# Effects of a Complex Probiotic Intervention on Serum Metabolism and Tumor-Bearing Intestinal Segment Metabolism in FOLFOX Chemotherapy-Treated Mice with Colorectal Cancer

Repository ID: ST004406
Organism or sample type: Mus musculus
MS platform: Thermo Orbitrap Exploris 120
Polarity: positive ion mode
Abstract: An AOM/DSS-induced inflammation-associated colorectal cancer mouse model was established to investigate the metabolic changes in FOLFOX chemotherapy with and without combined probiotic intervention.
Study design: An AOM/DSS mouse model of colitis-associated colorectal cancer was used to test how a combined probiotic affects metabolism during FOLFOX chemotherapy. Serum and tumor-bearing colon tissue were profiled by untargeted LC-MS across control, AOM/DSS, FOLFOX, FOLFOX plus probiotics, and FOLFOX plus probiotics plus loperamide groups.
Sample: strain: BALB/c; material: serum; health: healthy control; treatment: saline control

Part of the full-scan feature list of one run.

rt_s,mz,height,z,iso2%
234,241.095,5.7e4,-,-
235,176.067,3.3e5,-,-
235,218.125,1.9e5,-,-
235,670.339,5.8e4,-,-
236,156.102,6.0e5,-,-
236,282.156,1.8e5,-,-
237,184.074,1.3e6,-,-
237,256.095,1.1e6,1,-
237,278.077,7.9e5,-,-
237,294.051,2.5e5,-,-
237,266.160,2.2e5,-,-
237,842.738,1.6e5,-,-
237,220.118,1.3e5,-,-
237,296.087,9.4e4,-,-
237,446.136,8.4e4,-,-
237,241.155,6.1e4,-,-
238,260.172,1.4e5,-,-
238,252.157,6.6e4,-,-
239,162.076,3.2e5,-,-
239,219.098,2.2e5,-,-
240,133.097,2.4e5,-,-
240,281.049,1.5e5,-,-
240,137.107,1.1e5,-,-
240,205.118,8.5e4,-,-
240,289.072,6.6e4,-,-
240,468.293,6.5e4,-,-
240,188.092,5.9e4,-,-
241,261.145,2.4e6,1,-
241,263.112,1.1e6,-,-
241,203.139,9.5e5,1,-
241,121.069,5.5e5,-,-
241,285.094,4.5e5,-,-
241,212.103,4.4e5,-,-
241,197.140,3.8e5,-,-
241,213.124,2.6e5,-,-
241,245.113,2.1e5,-,-
241,224.103,1.0e5,-,-
241,109.076,1.0e5,-,-
241,370.071,9.3e4,-,-
241,301.067,9.1e4,-,-
241,429.211,8.8e4,-,-
241,317.146,7.2e4,-,-
241,257.150,5.9e4,-,-
241,268.141,9.4e5,1,-
241,134.574,3.4e5,-,-
241,286.140,2.2e5,-,-
241,314.124,1.6e5,-,-
241,265.116,7.4e4,-,-
242,246.145,7.9e5,-,-
242,250.178,1.7e5,-,-
242,107.967,9.8e4,-,-
243,207.098,3.5e5,-,-
243,203.150,1.5e5,-,-
243,144.928,1.1e5,-,-
243,262.982,6.2e4,-,-
244,227.114,2.8e6,1,-
244,249.096,5.0e5,-,-
244,210.088,3.1e5,-,-
244,181.109,8.4e4,-,-
245,301.141,1.1e5,-,-
245,266.173,1.0e5,-,-
245,174.099,7.8e4,-,-
245,253.203,6.1e4,-,-
245,156.077,2.3e6,1,-
245,229.119,1.8e6,1,-
245,122.081,5.3e5,-,-
245,174.135,2.9e5,-,-
245,110.071,2.1e5,-,-
245,275.135,1.0e5,-,-
245,255.145,9.1e4,-,-
246,231.098,2.0e5,-,-
246,232.129,8.6e4,-,-
246,370.172,5.9e4,-,-
247,205.082,9.9e5,-,-
247,332.157,5.4e5,1,-
247,249.108,1.9e5,-,-
247,188.055,1.0e5,-,-
248,142.939,7.2e5,-,-
248,144.982,5.7e5,-,-
248,133.061,5.4e5,-,-
248,276.196,5.1e5,1,-
248,144.066,3.9e5,1,-
248,134.045,3.6e5,-,-
248,310.176,3.3e5,-,-
248,158.913,1.9e5,-,-
248,338.342,1.6e5,-,-
248,87.055,1.4e5,-,-
248,220.916,1.3e5,-,-
248,226.180,1.3e5,-,-
248,191.066,1.2e5,-,-
248,88.039,1.1e5,-,-
248,240.906,1.0e5,-,-
248,218.975,7.6e4,-,-
248,407.229,7.0e4,-,-
248,340.865,7.0e4,-,-
248,234.185,6.7e4,-,-
248,116.034,6.0e4,-,-
249,128.071,2.2e6,1,-
249,333.141,1.8e6,-,-
249,262.888,5.2e5,-,-
249,278.862,2.9e5,-,-
249,288.253,2.5e5,1,-
249,114.055,2.4e5,-,-
249,293.098,2.0e5,1,73
249,244.191,1.2e5,-,-
249,215.082,8.0e4,-,-
249,212.165,7.7e4,-,-
249,294.836,6.0e4,-,-
249,84.044,1.1e6,1,-
249,226.084,1.1e6,-,-
249,148.061,9.2e5,1,14
249,154.074,6.5e5,-,-
249,309.129,6.1e5,1,-
249,242.079,3.4e5,-,-
249,382.837,3.0e5,-,-
249,132.066,2.7e5,-,-
249,262.103,2.6e5,-,-
249,336.087,2.4e5,-,-
249,398.812,2.4e5,-,-
249,166.053,2.3e5,-,-
249,164.046,2.2e5,-,-
249,213.066,1.7e5,-,-
249,202.071,1.5e5,-,-
249,518.761,1.0e5,-,-
249,259.093,9.9e4,-,-
249,182.081,9.6e4,-,-
249,496.340,9.3e4,-,-
249,502.787,9.0e4,-,-
249,260.114,7.5e4,-,-
249,175.072,7.5e4,-,-
249,89.035,6.2e4,-,-
249,414.786,6.1e4,-,-
250,159.077,1.3e6,1,-
250,305.146,6.2e5,-,-
250,235.093,4.9e5,-,-
250,284.870,1.8e5,-,-
250,337.143,1.6e5,-,-
250,166.086,1.3e5,-,-
250,298.101,1.2e5,-,-
250,300.844,1.2e5,-,-
250,404.819,8.0e4,-,-
250,142.061,7.8e4,-,-
250,155.046,6.5e4,-,-
250,420.794,6.4e4,-,-
250,408.180,6.1e4,-,-
250,218.093,6.0e4,-,-
251,164.921,2.1e5,-,-
251,365.174,1.6e5,-,-
251,271.129,6.4e4,-,-
251,285.120,5.8e4,-,-
251,306.852,5.7e4,-,-
252,174.135,2.7e5,-,-
252,180.895,1.4e5,-,-
252,163.050,8.3e4,-,-
252,170.093,2.8e6,1,-
252,203.139,4.0e5,1,-
252,247.129,3.7e5,1,-
252,232.141,2.4e5,-,-
252,168.077,1.5e5,-,-
252,365.203,7.4e4,-,-
253,351.159,1.6e5,-,-
253,233.113,1.1e5,-,-
253,174.099,1.1e5,-,-
253,204.134,1.1e5,-,-
253,156.088,1.1e5,-,-
253,214.059,7.0e4,-,-
253,253.203,6.5e4,-,-
253,257.150,5.7e4,-,-
254,305.098,4.8e5,-,-
254,180.088,2.7e5,-,-
254,173.021,9.9e4,-,-
254,280.092,7.2e4,-,-
254,182.058,6.8e4,-,-
255,327.080,5.7e5,-,-
255,186.099,9.5e4,-,-
255,212.043,6.9e4,-,-
256,143.082,9.4e4,-,-
256,211.192,6.0e4,-,-
257,266.160,4.7e5,-,-
257,304.162,5.9e4,-,-
257,188.176,1.6e5,-,-
257,429.211,5.8e4,-,-
258,156.068,1.1e5,-,-
258,597.786,1.0e5,-,-
260,156.949,9.1e4,-,-
261,551.239,8.5e4,-,-
261,128.954,8.3e4,-,-
262,140.093,4.4e5,1,-
262,369.225,5.9e4,-,-
263,198.135,1.4e5,-,-
263,269.115,5.7e4,-,-
264,263.160,7.8e4,-,-
264,172.923,6.9e4,-,-
264,144.928,6.3e4,-,-
265,158.104,8.2e4,-,-
265,255.134,3.3e5,1,-
266,404.175,3.5e5,1,-
266,239.187,6.3e4,-,-
267,239.139,9.9e4,-,-
267,107.967,6.0e4,-,-
268,225.124,8.0e5,1,-
268,295.150,3.7e5,1,-
268,662.308,1.5e5,2,-
268,712.832,1.4e5,2,-
268,332.193,6.3e4,-,-
269,124.087,1.1e5,-,-
271,783.335,1.0e5,2,-
272,110.071,1.5e6,-,-
272,278.135,9.5e4,-,-
272,187.144,6.2e4,-,-
273,233.150,5.3e5,-,-
273,740.359,7.5e4,-,-
273,790.882,6.7e4,2,-
274,842.850,6.8e4,-,-
274,251.160,6.1e4,-,-
274,820.869,1.2e6,2,-
274,770.345,2.9e5,2,-
274,831.860,2.1e5,2,-
274,861.386,1.6e5,2,-
274,219.134,6.9e4,-,-
275,291.155,2.1e5,-,-
275,156.069,1.8e5,-,-
275,205.118,1.4e5,-,-
275,415.135,6.7e4,-,-
276,178.059,1.2e5,-,-
276,910.412,6.7e4,-,-
277,898.920,7.0e5,2,-
277,359.125,2.0e5,1,-
277,606.943,2.0e5,3,-
277,848.395,1.8e5,2,-
277,599.615,1.5e5,3,-
277,266.173,9.4e4,-,-
277,430.162,9.1e4,-,-
277,1091.291,8.0e4,-,-
277,402.098,7.4e4,-,-
277,288.087,6.9e4,-,-
277,446.136,5.7e4,-,-
278,304.162,6.0e5,1,-
278,982.989,3.8e5,-,-
278,982.739,3.2e5,2,-
278,983.490,1.7e5,-,-
278,977.493,1.6e5,-,-
278,977.244,1.6e5,-,-
278,982.488,1.6e5,-,-
278,206.055,1.3e5,-,-
278,988.484,1.3e5,-,-
278,988.234,1.0e5,2,-
278,386.124,8.9e4,-,-
278,974.151,8.1e4,-,-
278,262.051,3.9e5,1,-
278,1093.418,2.0e5,-,-
278,1094.290,9.7e4,1,-
278,247.165,9.5e4,-,-
278,1095.041,7.7e4,-,-
278,885.395,7.3e4,-,-
279,281.048,2.3e5,-,-
279,217.155,2.0e5,-,-
279,1093.665,1.5e5,1,83
279,1093.790,1.5e5,-,-
279,375.099,1.3e5,-,-
279,239.001,1.2e5,-,-
279,1092.040,1.1e5,2,-
279,1095.168,8.1e4,2,-
279,1097.663,6.1e4,-,-
280,318.130,2.3e5,-,-
280,293.171,2.1e5,1,-
280,1090.543,1.5e5,1,-
280,1092.292,1.3e5,-,-
280,275.160,9.8e4,-,-
280,1093.914,9.7e4,2,-
280,1091.917,7.9e4,2,-
280,1090.164,7.2e4,-,-
280,316.979,6.7e4,-,-
280,974.261,6.6e4,-,-
280,297.022,6.1e4,-,-
281,276.156,3.8e5,1,-
281,1095.541,1.2e5,2,-
281,1090.290,9.4e4,-,-
281,1092.165,1.3e5,-,-
281,876.738,8.2e4,-,-
281,241.031,7.6e4,-,-
282,221.150,6.9e5,1,-
282,307.150,1.1e5,-,-
282,976.260,6.0e4,-,-
283,1095.791,1.2e5,-,-
283,1094.540,7.8e4,-,-
283,969.817,7.0e4,-,-
283,200.023,6.8e4,-,-
283,272.124,5.9e4,-,-
284,375.224,5.8e5,-,-
284,1094.792,7.4e4,-,-
284,158.165,6.3e4,-,-
285,156.069,2.0e5,-,-
285,106.086,1.5e5,-,-
285,427.095,1.0e5,-,-
285,289.140,1.8e5,-,-
285,156.070,1.8e5,-,-
285,399.145,1.2e5,-,-
285,1096.288,9.3e4,-,-
285,204.147,9.0e4,-,-
285,664.786,8.4e4,-,-
285,1098.162,7.4e4,-,-
285,613.159,7.3e4,-,-
285,1098.288,7.0e4,-,-
285,876.837,6.4e4,-,-
286,242.642,1.1e6,2,-
286,484.277,1.9e5,-,-
286,95.060,1.0e5,-,-
286,973.929,1.0e5,-,-
286,1098.413,8.8e4,2,-
286,159.113,6.1e4,-,-
288,110.071,1.7e6,1,-
288,70.065,4.5e5,1,-
288,157.074,2.5e5,-,-
288,82.053,5.9e4,-,-
288,205.155,7.3e5,1,-
288,218.150,2.3e5,-,-
288,175.144,8.9e4,-,-
289,115.087,1.4e6,1,-
289,279.686,1.4e5,2,-
289,971.929,8.6e4,-,-
289,1094.164,8.4e4,-,-
290,160.108,8.9e4,-,-
291,70.065,5.2e5,1,-
291,188.139,8.9e5,1,-
291,175.111,5.7e5,-,-
291,301.153,1.4e5,-,-
291,1091.168,1.3e5,-,-
292,876.241,1.5e5,-,-
293,175.115,8.0e5,-,-
293,1092.670,2.4e5,2,-
293,874.438,1.2e5,-,-
293,874.638,1.1e5,-,-
293,175.103,1.1e5,-,-
293,297.145,9.7e4,-,-
293,216.134,9.0e4,-,-
293,875.941,8.9e4,2,-
293,257.136,7.7e4,-,-
293,219.083,6.1e4,-,-
294,191.139,2.7e6,1,-
294,189.135,1.3e6,-,-
294,174.124,4.8e5,-,-
294,240.111,3.9e5,-,-
294,1090.668,1.9e5,-,-
294,876.340,1.5e5,-,-
294,521.272,1.4e5,-,-
294,971.819,1.3e5,-,-
294,874.738,1.3e5,-,-
294,973.378,1.0e5,3,-
294,876.639,1.0e5,-,-
294,197.101,9.7e4,-,-
294,253.096,8.1e4,-,-
294,260.172,7.8e4,-,-
294,203.140,6.1e4,-,-
294,232.165,6.0e4,-,-
294,158.092,3.4e5,-,-
294,130.098,2.8e5,-,-
294,1093.293,2.4e5,-,-
294,177.123,2.3e5,-,-
294,521.021,1.3e5,2,-
294,876.041,1.3e5,-,-
294,971.264,8.7e4,3,-
294,874.238,5.9e4,-,-
295,176.116,8.0e5,-,-
295,260.197,2.0e5,-,-
295,874.539,1.2e5,-,-
295,272.018,1.1e5,-,-
295,1098.663,7.6e4,-,-
295,969.483,6.5e4,-,-
295,972.152,6.1e4,-,-
296,175.109,4.2e5,1,8
296,1092.920,3.1e5,-,-
296,319.161,3.0e5,1,-
296,157.108,1.5e5,-,-
296,1091.042,1.3e5,-,-
296,971.708,1.2e5,-,-
296,874.338,1.1e5,-,-
296,973.601,9.2e4,-,-
296,147.105,5.8e4,-,-
297,876.141,1.4e5,-,-
297,973.154,7.2e4,3,-
297,130.086,2.5e6,1,-
297,1092.796,3.3e5,-,-
297,1090.419,1.5e5,2,-
297,169.094,1.0e5,-,-
298,84.081,7.6e5,1,-
298,1090.793,1.7e5,-,-
298,191.077,1.6e5,-,-
298,144.102,1.2e5,-,-
298,1038.772,9.5e4,-,-
298,972.042,8.6e4,-,-
298,1091.663,6.8e4,-,-
299,129.102,2.6e5,-,-
299,971.375,1.3e5,-,-
299,190.138,9.4e4,-,-
299,148.110,7.7e4,-,-
300,876.539,1.1e5,-,-
300,147.119,8.6e4,-,-
300,1038.898,7.4e4,-,-
300,969.595,6.7e4,-,-
